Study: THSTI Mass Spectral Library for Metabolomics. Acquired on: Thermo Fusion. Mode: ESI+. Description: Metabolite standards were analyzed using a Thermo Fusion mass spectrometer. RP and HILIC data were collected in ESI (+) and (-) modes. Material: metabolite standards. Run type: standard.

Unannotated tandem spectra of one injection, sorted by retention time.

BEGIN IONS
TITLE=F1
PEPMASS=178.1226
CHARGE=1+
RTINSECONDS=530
76.0040 4
84.9600 100
91.0550 6
100.9574 7
104.9527 5
105.0706 9
107.0726 4
118.9676 75
119.9762 29
130.1544 4
132.9593 6
149.0995 4
176.0503 5
END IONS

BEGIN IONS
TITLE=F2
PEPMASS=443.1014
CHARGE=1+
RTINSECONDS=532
53.0843 12
84.0815 17
98.9763 67
99.9100 13
104.9363 10
116.9866 12
123.1175 25
124.9919 47
143.0019 100
145.0506 18
161.0132 40
175.0513 12
185.0137 99
202.1088 54
249.0444 14
262.9618 11
267.0550 13
286.0331 11
END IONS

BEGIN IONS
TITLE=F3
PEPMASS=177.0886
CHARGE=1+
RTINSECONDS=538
52.9547 3
58.9708 2
62.9348 2
84.9600 100
91.0549 6
98.9619 6
102.9712 11
110.9324 3
116.9729 44
117.9802 19
118.9676 21
119.9759 9
131.0868 11
152.9923 3
161.0845 4
END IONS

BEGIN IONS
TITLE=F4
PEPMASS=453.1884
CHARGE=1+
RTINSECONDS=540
64.9020 3
78.1080 3
84.0814 7
107.1461 3
123.1173 5
145.0506 7
202.1089 8
410.2742 3
453.1890 100
END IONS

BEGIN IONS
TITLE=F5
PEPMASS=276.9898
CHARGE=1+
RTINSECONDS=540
58.0812 5
80.0934 5
88.0223 100
140.1358 5
END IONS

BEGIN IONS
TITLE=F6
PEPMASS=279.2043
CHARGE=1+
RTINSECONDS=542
80.9483 5
84.9605 33
102.9711 5
117.0705 6
145.1504 3
149.0235 100
150.0276 4
158.9289 6
176.9399 3
186.9234 4
201.0480 7
202.8929 3
204.9344 3
219.0573 28
241.2572 4
279.2048 29
END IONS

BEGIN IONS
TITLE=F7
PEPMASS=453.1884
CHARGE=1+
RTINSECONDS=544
64.0304 2
68.9894 2
96.9373 3
101.8768 2
102.0922 2
151.1665 2
162.1900 2
202.1085 5
319.1165 3
376.8838 2
389.0758 2
449.2892 2
453.1885 100
END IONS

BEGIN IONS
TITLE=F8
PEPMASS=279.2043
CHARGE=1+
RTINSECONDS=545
52.9696 3
80.9486 13
84.9604 6
149.0234 100
168.8319 3
176.9395 7
204.9351 4
205.0484 5
219.0567 41
279.2063 7
END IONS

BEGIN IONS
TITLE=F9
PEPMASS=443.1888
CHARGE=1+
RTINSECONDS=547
90.9771 20
123.1176 31
134.8618 16
145.0507 19
159.0663 77
194.8436 16
202.1089 56
213.0750 91
239.0708 73
253.1068 100
269.3235 17
443.1919 18
END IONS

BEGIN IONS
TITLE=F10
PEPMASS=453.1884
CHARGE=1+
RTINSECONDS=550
58.9137 3
68.9471 3
82.0378 3
95.9318 3
108.0889 3
110.0589 3
112.9845 4
123.1177 5
145.0428 3
202.1088 5
210.1868 4
241.9436 3
453.1886 100
END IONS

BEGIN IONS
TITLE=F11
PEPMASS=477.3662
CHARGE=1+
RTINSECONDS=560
51.0802 11
90.9773 22
155.8798 11
198.8651 12
202.1086 16
244.0790 11
250.1780 100
409.1648 51
466.3012 15
END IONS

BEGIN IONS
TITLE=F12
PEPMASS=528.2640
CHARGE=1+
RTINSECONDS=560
164.0932 5
190.8857 6
202.1797 5
250.1781 100
301.0779 33
378.2292 7
426.0953 6
END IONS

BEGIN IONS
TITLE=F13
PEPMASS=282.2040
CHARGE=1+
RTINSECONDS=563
57.9593 11
63.9641 12
84.9605 14
87.0350 12
99.9231 12
110.9073 11
134.0968 100
250.1798 66
END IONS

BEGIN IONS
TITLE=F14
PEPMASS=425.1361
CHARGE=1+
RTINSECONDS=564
58.8936 5
90.9770 100
101.9624 5
112.9621 6
195.2079 5
202.1086 6
218.0542 5
220.9347 42
233.1714 6
302.9901 6
336.7184 5
END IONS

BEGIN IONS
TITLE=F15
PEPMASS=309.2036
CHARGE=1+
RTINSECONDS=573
114.9706 5
237.0041 5
245.1514 100
277.1794 19
294.8463 5
END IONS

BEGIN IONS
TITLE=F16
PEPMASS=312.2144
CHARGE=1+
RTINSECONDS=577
57.0468 2
62.0012 2
77.0281 2
84.9602 2
92.0982 2
94.0269 4
111.0450 13
125.0610 3
151.0760 2
153.0547 19
163.1125 2
181.1234 4
186.1709 2
191.1076 5
209.1174 100
210.1209 28
219.1027 3
237.1136 9
END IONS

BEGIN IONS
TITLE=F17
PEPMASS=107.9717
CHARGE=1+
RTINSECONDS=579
91.0551 100
92.0582 10
92.9745 4
95.0498 10
105.0707 10
END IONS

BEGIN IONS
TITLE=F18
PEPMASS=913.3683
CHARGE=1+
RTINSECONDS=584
98.9755 11
124.9912 10
143.0017 21
161.0123 8
185.0123 57
203.0229 8
233.0487 13
251.0591 16
259.0642 30
277.0749 30
295.0856 12
319.0854 8
365.0911 23
453.1588 89
471.1695 92
485.1854 7
499.1644 100
500.1677 9
END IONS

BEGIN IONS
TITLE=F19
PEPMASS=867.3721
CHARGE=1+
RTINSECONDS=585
57.9041 2
142.8971 2
319.0890 3
437.1938 45
438.1981 4
453.1652 100
453.2039 3
454.1729 4
459.0407 2
END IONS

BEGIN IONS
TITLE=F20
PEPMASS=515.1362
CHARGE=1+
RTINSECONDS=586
119.0857 56
144.9583 21
200.9846 27
207.0104 100
221.0262 11
225.0211 55
246.9902 16
247.0418 15
249.0211 47
251.0366 28
261.0210 35
263.0365 31
275.0367 20
279.0310 14
281.0473 12
291.0314 26
305.0475 17
335.0579 18
END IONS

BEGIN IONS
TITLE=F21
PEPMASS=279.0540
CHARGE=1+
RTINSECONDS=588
74.9853 3
80.1055 3
80.9483 7
82.9967 3
84.9605 19
102.9711 3
107.0187 3
115.8635 4
143.0407 3
149.0235 100
157.9447 3
158.9290 12
167.8407 3
176.9399 4
186.9235 5
201.0480 26
204.0562 3
219.0571 80
END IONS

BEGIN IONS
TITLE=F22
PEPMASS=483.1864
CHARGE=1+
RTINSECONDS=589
90.9774 11
119.0857 55
129.0043 11
147.0152 12
153.0043 3
157.0356 9
159.0148 4
169.0358 6
171.0153 18
185.0301 3
187.0469 6
215.0402 100
216.0430 3
220.9358 4
233.0528 17
273.0992 4
277.0938 3
349.1161 18
END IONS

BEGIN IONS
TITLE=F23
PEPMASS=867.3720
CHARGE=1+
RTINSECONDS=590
66.9649 9
83.9144 8
118.0710 9
140.1065 7
437.1944 100
453.1714 65
613.1548 9
END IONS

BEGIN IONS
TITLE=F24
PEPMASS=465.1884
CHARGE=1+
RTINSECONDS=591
52.9245 3
71.9130 3
90.9773 5
107.0061 3
237.2076 3
295.7279 4
465.1892 100
END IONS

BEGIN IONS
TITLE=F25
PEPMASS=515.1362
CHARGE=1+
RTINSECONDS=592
90.9773 11
119.0865 76
144.9593 26
200.9861 29
207.0103 100
218.9963 12
221.0273 11
225.0210 88
246.9924 36
249.0209 63
251.0367 53
261.0229 41
263.0389 34
275.0381 16
291.0335 35
305.0500 16
335.0590 23
353.0698 10
END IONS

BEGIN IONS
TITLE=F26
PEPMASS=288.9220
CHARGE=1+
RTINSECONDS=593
68.0981 2
90.9769 100
97.0657 8
98.9619 4
103.8897 2
109.0659 3
115.9648 3
116.9721 33
116.9856 7
125.9857 2
130.9883 2
131.0010 2
140.0015 4
148.9751 2
158.9962 2
174.9901 15
189.0069 4
233.1077 2
END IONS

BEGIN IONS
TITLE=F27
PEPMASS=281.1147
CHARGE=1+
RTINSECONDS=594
82.9456 2
86.9843 2
95.0497 3
105.0344 31
107.0864 4
118.9811 2
132.9966 2
133.0658 3
139.0396 2
145.0171 2
147.0126 2
150.0277 3
160.9918 2
161.0599 100
162.0643 2
176.9867 6
210.1292 2
227.8613 2
END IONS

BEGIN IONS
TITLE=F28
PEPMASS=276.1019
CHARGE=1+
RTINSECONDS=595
104.9643 10
107.0500 34
108.0534 10
113.9764 17
127.9921 26
131.9875 7
142.0079 18
156.0243 4
159.9819 14
165.0374 15
167.9938 44
168.9974 42
169.9896 100
173.9987 10
188.0147 11
215.0973 13
233.1062 27
234.1109 8
END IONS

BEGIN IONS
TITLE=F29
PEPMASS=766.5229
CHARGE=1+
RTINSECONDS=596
142.1438 3
182.1367 3
203.9906 3
234.1621 3
256.1271 3
426.6680 3
437.1938 100
438.1996 13
574.5005 3
597.0065 3
648.4907 4
END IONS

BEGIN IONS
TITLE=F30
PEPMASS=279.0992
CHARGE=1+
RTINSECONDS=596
80.9486 16
84.9605 31
105.0341 5
131.0010 4
145.0170 6
149.0235 100
158.9281 26
158.9963 4
174.9915 17
176.9398 16
186.9238 6
189.0069 4
201.0480 21
204.9343 11
219.0572 86
219.1275 4
232.9297 5
237.1391 4
END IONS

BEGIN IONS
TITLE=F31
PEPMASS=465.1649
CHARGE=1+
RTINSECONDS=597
124.1108 2
202.1081 3
242.2008 2
465.1652 100
END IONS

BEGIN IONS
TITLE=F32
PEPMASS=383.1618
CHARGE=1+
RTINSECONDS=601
90.9773 5
100.1127 7
105.0342 5
142.0390 100
142.1603 25
143.0480 22
155.0480 47
186.2227 18
205.1946 5
245.0943 39
263.1065 20
282.3174 8
323.1608 8
324.3643 6
326.3806 9
351.1378 11
END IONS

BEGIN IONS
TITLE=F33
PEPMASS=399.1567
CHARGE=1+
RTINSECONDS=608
51.9276 3
51.9950 3
64.9643 3
84.0812 5
102.0922 12
119.0862 5
123.1180 15
142.0401 6
146.1190 20
158.0190 30
159.0279 13
202.1080 5
247.0747 14
263.1066 18
300.0975 100
311.2974 18
368.3558 12
END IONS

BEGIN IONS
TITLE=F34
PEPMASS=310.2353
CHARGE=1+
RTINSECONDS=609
136.9641 95
191.9079 100
END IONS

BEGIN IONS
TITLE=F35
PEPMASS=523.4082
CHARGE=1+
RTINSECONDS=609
250.1800 2
459.3560 23
460.3604 3
491.3265 3
491.3823 100
492.3857 13
523.4081 10
END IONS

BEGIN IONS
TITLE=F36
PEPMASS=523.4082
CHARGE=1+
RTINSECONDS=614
90.9771 4
100.8590 3
119.8850 3
146.9020 3
178.0445 3
437.4811 3
459.3550 28
491.3819 100
492.3878 7
523.4103 12
END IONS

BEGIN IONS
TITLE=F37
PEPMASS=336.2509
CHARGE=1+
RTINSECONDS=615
74.9313 5
81.0191 11
81.0706 6
84.9604 22
89.0902 5
90.9774 11
94.0266 42
97.9501 5
102.0920 10
123.1177 12
180.7943 5
185.0687 5
202.1085 8
202.8497 5
206.1161 6
220.1310 100
283.2652 6
286.9939 6
END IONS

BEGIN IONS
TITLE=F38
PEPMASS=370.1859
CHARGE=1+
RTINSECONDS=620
90.9774 35
109.0699 19
112.9451 21
129.8849 20
200.2381 31
201.2422 34
218.2694 25
268.2657 100
324.3293 33
333.2777 21
347.2803 20
352.3966 80
END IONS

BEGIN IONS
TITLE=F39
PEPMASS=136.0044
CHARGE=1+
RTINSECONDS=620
51.0588 2
57.9729 2
59.8986 2
84.9605 100
88.9914 47
89.9632 3
91.0552 13
102.9709 3
103.0071 3
104.1036 2
107.0012 40
107.0499 5
109.0114 3
117.0833 2
118.0958 2
121.0175 4
125.0121 3
END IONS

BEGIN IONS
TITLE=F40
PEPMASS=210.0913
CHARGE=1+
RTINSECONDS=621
84.9605 15
111.0448 6
113.9091 4
118.9680 4
119.9760 5
129.1366 4
205.1329 3
210.0914 100
END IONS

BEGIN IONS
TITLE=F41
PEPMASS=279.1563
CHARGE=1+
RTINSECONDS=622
75.9049 2
80.9486 9
84.9605 13
98.0641 1
105.0707 2
149.0235 100
150.0277 3
158.9279 12
176.9398 9
186.9237 2
201.0481 9
203.9041 2
204.9350 7
207.1388 1
214.9192 2
219.0571 31
232.9298 3
END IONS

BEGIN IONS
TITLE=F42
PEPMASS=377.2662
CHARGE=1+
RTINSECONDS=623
58.0443 6
90.9772 6
149.0238 7
166.9858 7
170.7998 5
172.1473 6
232.9290 10
291.1334 8
313.2141 100
345.2430 36
END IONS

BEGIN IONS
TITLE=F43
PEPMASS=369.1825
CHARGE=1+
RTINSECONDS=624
71.9677 26
86.0672 32
90.9774 100
200.2378 62
220.8046 30
270.1508 28
END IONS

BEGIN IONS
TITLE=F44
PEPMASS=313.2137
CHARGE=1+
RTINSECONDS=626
79.9779 51
99.9409 54
100.0343 51
107.0498 100
164.9234 67
END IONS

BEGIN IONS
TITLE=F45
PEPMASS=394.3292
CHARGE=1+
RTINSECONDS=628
70.9663 7
84.9611 6
85.9233 7
89.1243 6
119.8985 7
134.0975 7
208.9495 7
238.9123 6
303.2327 8
322.2533 10
365.3481 7
394.3302 100
END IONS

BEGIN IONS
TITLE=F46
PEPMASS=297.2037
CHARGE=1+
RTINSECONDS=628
90.0920 1
91.0551 100
92.0585 3
95.0863 2
105.0705 3
115.0546 10
129.0710 4
141.0710 1
165.0707 1
166.0791 2
167.0867 2
178.0793 4
181.1028 4
191.0867 2
193.1013 15
204.0946 2
205.1014 16
219.1182 2
END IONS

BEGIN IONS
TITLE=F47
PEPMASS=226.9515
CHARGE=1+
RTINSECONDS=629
53.9061 3
90.9775 100
117.9556 3
END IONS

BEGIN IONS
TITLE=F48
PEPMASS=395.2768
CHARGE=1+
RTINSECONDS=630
134.0974 8
167.8227 4
196.0847 4
293.9139 4
323.2594 4
395.2775 100
END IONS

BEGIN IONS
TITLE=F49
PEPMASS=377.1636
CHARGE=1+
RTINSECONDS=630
84.9605 34
178.7827 4
228.1248 5
232.9301 16
252.8189 5
253.0761 5
275.1347 6
277.1491 9
293.1429 45
295.1584 40
307.1582 100
308.1639 7
311.1540 6
325.1717 19
349.1495 5
349.1719 28
359.3420 5
377.1640 85
END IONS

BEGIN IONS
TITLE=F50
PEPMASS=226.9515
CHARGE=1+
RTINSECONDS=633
66.9279 20
86.0100 25
90.9774 46
91.0546 25
134.0975 100
198.1431 19
END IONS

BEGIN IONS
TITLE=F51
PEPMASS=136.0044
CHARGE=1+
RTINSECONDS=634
84.9605 100
88.9914 61
91.0551 29
93.0707 13
95.0500 6
102.9711 6
103.0070 4
107.0018 42
107.0862 5
121.0172 7
124.1189 4
125.0127 4
131.1114 3
END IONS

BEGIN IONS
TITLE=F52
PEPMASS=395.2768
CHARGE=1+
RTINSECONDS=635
59.8937 2
121.1019 2
135.1178 3
147.1176 3
161.1337 3
167.8282 2
212.0410 2
306.0679 2
313.8396 2
341.8654 2
349.8683 2
367.4064 2
395.2771 100
END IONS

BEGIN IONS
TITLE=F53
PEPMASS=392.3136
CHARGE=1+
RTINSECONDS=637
82.8840 2
85.9330 3
104.1349 2
149.0247 5
236.1640 6
250.1783 6
392.3136 100
END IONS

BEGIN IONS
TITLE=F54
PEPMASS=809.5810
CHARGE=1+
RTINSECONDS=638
415.2375 2
415.2528 2
415.2826 80
416.2238 1
416.2396 3
416.2548 3
416.2859 100
417.2889 31
418.2919 1
END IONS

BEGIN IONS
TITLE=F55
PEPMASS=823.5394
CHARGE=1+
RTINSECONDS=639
357.2792 2
395.2262 3
413.2367 15
414.2395 1
431.2473 81
432.2506 6
449.2578 100
450.2612 7
463.2735 7
467.2683 9
805.5304 1
823.5402 15
END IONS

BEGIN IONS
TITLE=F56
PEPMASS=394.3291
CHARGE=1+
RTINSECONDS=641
83.0244 6
120.1334 6
180.9612 6
236.0468 6
304.2187 7
394.3315 100
END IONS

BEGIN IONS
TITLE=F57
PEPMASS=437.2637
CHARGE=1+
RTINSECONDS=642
419.2534 7
437.2643 100
END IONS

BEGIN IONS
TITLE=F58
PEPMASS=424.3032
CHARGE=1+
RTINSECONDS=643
61.9591 6
90.9775 100
102.9189 6
110.9718 8
220.9364 41
266.1731 43
274.0701 6
322.8853 6
END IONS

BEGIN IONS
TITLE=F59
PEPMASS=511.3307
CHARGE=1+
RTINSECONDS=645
73.0446 1
90.9770 10
113.0741 2
141.0227 2
158.9642 2
167.0019 2
185.0123 38
203.0229 100
204.0249 2
217.0387 9
220.9345 3
221.0334 30
325.1689 26
343.1796 91
344.1835 7
357.1953 6
361.1908 6
382.2315 2
END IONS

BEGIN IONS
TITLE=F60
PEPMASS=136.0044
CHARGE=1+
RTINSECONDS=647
60.9959 2
62.0532 2
84.9605 100
88.9914 60
89.9629 4
91.0550 12
93.0805 2
95.0500 4
102.9712 10
103.0069 4
107.0011 50
107.0462 4
107.0501 15
107.0863 3
109.0113 4
118.0540 2
121.0175 4
125.0123 3
END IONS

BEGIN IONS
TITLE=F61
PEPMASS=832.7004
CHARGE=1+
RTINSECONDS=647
57.0366 2
90.9774 4
115.9520 3
120.8806 2
133.9868 3
158.9652 3
220.9367 11
288.9221 31
293.9761 3
340.8334 2
360.3241 100
361.3285 6
406.3297 54
407.3345 4
449.3625 8
578.2343 3
END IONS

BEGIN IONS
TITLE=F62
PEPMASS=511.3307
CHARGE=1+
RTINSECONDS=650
90.9774 16
97.9491 3
146.9125 4
167.0029 5
185.0121 46
203.0229 100
217.0390 4
220.9371 3
221.0335 33
325.1687 35
343.1794 94
344.1859 5
357.1961 4
END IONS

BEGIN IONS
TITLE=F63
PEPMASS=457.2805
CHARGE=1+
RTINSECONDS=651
54.9093 6
70.8850 5
111.9668 5
133.0657 23
134.0734 8
135.0807 100
151.0763 10
165.0382 34
179.0536 8
277.1642 20
295.1743 8
391.1517 6
425.1558 21
443.1667 24
END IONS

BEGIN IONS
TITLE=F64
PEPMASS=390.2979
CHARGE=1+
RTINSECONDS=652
71.0419 6
90.9773 9
100.9211 7
105.0033 6
149.0239 12
196.9545 8
240.8954 7
261.2063 8
390.2986 100
END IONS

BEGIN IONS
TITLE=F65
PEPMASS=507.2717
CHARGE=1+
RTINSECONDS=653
228.2325 1
359.1833 3
507.2761 100
END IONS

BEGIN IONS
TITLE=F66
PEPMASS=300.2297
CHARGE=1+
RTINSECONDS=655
65.0430 14
99.1040 14
130.9392 20
151.0251 18
155.0200 15
169.0348 100
171.0152 17
290.0664 14
293.7572 14
END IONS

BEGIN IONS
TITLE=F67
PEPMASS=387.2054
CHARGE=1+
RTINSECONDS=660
112.9912 3
131.0018 4
149.0123 2
267.1633 17
268.1667 1
285.1741 100
286.1774 6
299.1895 7
303.1845 29
304.1878 2
317.2004 2
END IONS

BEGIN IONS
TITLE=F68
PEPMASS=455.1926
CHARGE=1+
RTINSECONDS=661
90.9775 16
97.0269 14
166.9638 13
198.9888 100
211.1747 11
293.0264 10
335.1509 13
397.1789 13
399.1570 44
END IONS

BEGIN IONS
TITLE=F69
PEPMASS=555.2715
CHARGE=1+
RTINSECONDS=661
90.9769 12
208.9073 1
219.8906 1
220.9347 13
282.9077 7
294.3125 1
300.9166 2
350.8925 8
373.8673 1
421.2025 2
517.0203 1
555.2722 100
END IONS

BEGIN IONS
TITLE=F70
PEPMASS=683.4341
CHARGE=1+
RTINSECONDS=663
75.9367 2
88.9242 2
90.9773 3
112.8676 2
136.0942 2
158.9648 4
181.2193 2
220.9359 2
617.1379 3
657.1718 2
683.4344 100
END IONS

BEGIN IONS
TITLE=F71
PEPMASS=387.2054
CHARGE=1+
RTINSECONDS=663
112.9912 3
131.0022 3
149.0124 2
267.1631 16
285.1738 100
286.1775 6
299.1893 8
303.1843 30
304.1881 2
317.1999 3
341.2375 3
END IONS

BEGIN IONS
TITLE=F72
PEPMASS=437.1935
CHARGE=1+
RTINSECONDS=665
90.9775 7
91.0550 9
100.9049 2
185.1617 1
237.1275 100
238.1321 3
303.1210 2
306.8846 2
326.8433 2
358.1511 2
359.3220 1
374.2757 9
390.2725 1
391.6839 1
392.2832 14
408.2816 3
418.1460 2
437.1935 53
END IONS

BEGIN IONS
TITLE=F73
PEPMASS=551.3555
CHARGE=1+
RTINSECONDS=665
61.0863 3
80.9483 3
90.9773 5
190.1216 3
220.9367 16
230.8771 4
436.3202 4
452.0963 4
506.2690 3
551.3564 100
END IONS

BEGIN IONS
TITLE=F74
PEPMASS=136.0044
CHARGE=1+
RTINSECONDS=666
53.9773 2
84.9599 100
88.9908 61
89.9396 2
89.9629 3
91.0550 11
102.9710 10
103.0070 3
107.0011 54
107.0498 3
107.0861 3
109.0114 4
121.0172 9
125.0124 4
END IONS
